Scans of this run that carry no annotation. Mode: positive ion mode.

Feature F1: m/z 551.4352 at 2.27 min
**Tall, 30-100%** 295.1953	313.2059	534.2849	551.4355
**Medium, 10-30%** 119.0863	120.0899	184.0738
**Short, 0-10%** 133.0650	134.0704	135.0773	185.0786	236.1509	237.1644	238.1678	263.1303	264.1306	308.1259	309.1216	310.1373	331.2138	399.2023	400.2224	413.1981	414.2014

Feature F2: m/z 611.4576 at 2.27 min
**Tall, 30-100%** 295.1935	313.2041	524.3722	551.4320
**Medium, 10-30%** 184.0736	355.2177	569.4530	611.4583
**Short, 0-10%** 331.2124	373.2255	506.3652	531.4020	540.4589	562.3154	566.3510	576.4578

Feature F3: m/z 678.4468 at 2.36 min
**Tall, 30-100%** 184.0736	618.1812
**Medium, 10-30%** 617.1727	617.1967	660.4175
**Short, 0-10%** 125.0027	185.0834	524.3768	543.3482	546.3474	546.3703	616.1682	660.4385

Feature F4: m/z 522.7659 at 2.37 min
**Tall, 30-100%** 184.0747
**Medium, 10-30%** 104.1091	504.3423
**Short, 0-10%** 86.0966	125.0021	166.0614	256.0999	258.1086	339.2849	506.3527	506.3642

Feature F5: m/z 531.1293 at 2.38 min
**Tall, 30-100%** 119.0868	472.3087
**Medium, 10-30%** 133.0652	263.1287	397.1992	411.1782	471.3063
**Short, 0-10%** 104.1086	105.1100	117.0714	135.0792	145.1039	161.0196	235.1473	237.1603	243.1029	261.1166	279.1231	307.1181	341.3133	342.3163	411.2030	428.2889	472.5103	529.5950

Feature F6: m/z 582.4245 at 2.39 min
**Tall, 30-100%** 524.3707
**Medium, 10-30%** 184.0733	582.4227
**Short, 0-10%** 104.1079	506.3590

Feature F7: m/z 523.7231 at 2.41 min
**Tall, 30-100%** 184.0745	506.3618
**Medium, 10-30%** 104.1089
**Short, 0-10%** 86.0988	125.0007	258.1119	341.3058	447.2874

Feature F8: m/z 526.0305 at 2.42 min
**Tall, 30-100%** 184.0746	185.0772	507.3642
**Medium, 10-30%** 104.1087	186.0791	508.3658
**Short, 0-10%** 86.0985	105.1123	125.0009	166.0647	258.1111	341.3074	342.3099	343.3080	448.2912	506.3553	524.3712

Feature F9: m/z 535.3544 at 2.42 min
**Tall, 30-100%** 524.3716	535.3571
**Medium, 10-30%** 104.1085	487.2816	506.3637
**Short, 0-10%** 86.0996	184.0746	195.0607	223.0685	240.1049	330.0331	341.3033	356.1976	370.3694	431.2451	443.2413	449.2561	487.3216	490.3066	490.3206	505.8207	508.3212	526.3532	533.6432

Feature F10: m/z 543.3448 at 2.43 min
**Tall, 30-100%** 543.3455
**Medium, 10-30%** 506.3600
**Short, 0-10%** 86.0986	104.1087	162.9478	184.0743	240.1030	316.9525	323.2263	329.2077	341.3056	373.1929	447.2191	447.2870	459.2161	477.2278	484.2678	503.2446	506.2925	513.8082	541.6011

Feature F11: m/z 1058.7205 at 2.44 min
**Tall, 30-100%** 1058.7205
**Medium, 10-30%** 1047.7356
**Short, 0-10%** 487.2806	506.3590	524.3718	538.3893	546.3513	797.0429	1048.7421	1055.3234

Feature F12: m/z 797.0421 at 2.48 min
**Tall, 30-100%** 524.3729	546.3538	797.0370
**Medium, 10-30%** 487.2786
**Short, 0-10%** 104.1077	184.0735	506.3610	525.3665	535.3615	547.3571	550.3830

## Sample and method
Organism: Rattus norvegicus
Study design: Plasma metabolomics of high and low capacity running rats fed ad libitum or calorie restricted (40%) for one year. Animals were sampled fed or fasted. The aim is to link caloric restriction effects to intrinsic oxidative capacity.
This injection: treatment: caloric restriction 40%; feeding state: Fed; material: plasma; genotype: low capacity runner; method: reversed phase LC-QTOF; time: 52 weeks of diet
Study: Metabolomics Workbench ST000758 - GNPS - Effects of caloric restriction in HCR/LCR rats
